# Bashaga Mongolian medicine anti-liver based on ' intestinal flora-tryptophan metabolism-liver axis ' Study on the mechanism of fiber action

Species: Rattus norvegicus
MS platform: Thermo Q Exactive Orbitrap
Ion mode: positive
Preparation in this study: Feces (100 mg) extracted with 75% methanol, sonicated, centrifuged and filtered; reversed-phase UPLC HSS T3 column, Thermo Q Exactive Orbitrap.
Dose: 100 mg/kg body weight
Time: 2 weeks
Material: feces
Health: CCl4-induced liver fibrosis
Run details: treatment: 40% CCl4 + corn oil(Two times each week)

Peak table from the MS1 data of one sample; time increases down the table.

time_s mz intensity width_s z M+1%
552 487.3397 2.6e5 11 - -
552 191.1431 2.3e5 15 - -
552 189.1272 2.2e5 37 - -
552 226.0119 1.9e5 42 - -
552 136.1202 1.7e5 15 - -
554 392.3155 1.7e6 9 1 24
554 443.3154 1.6e6 9 - -
554 423.3253 6.7e5 9 1 40
554 453.2975 4.0e5 11 - -
557 467.2400 2.1e6 9 - -
557 445.2581 1.3e6 9 1 28
557 313.2732 1.1e6 11 - -
557 331.2839 8.7e5 11 - -
557 604.4048 8.5e5 11 - -
557 648.4296 7.0e5 9 - -
557 498.3999 5.9e5 7 - -
557 415.3535 5.0e5 11 - -
557 644.4563 4.5e5 11 - -
557 306.2790 4.3e5 19 - -
557 413.3047 4.0e5 13 - -
557 447.3467 3.5e5 28 - -
557 419.3516 2.8e5 22 - -
557 478.2919 2.0e5 11 - -
557 479.3347 1.6e5 13 - -
559 328.3029 1.5e6 11 1 20
559 455.3129 1.2e6 15 1 32
559 454.3736 7.1e5 11 - -
559 397.3099 5.6e5 13 - -
559 560.3791 5.3e5 9 - -
559 514.3218 2.1e5 56 - -
559 832.5247 1.6e5 13 - -
561 185.1536 2.3e6 9 - -
561 171.1379 2.3e6 9 - -
561 163.1481 2.2e6 11 1 18
561 181.1586 2.2e6 9 - -
561 149.1325 2.2e6 11 1 10
561 467.3126 2.2e6 11 1 20
561 167.1430 2.1e6 9 - -
561 153.1274 2.1e6 9 - -
561 339.2891 2.0e6 9 - -
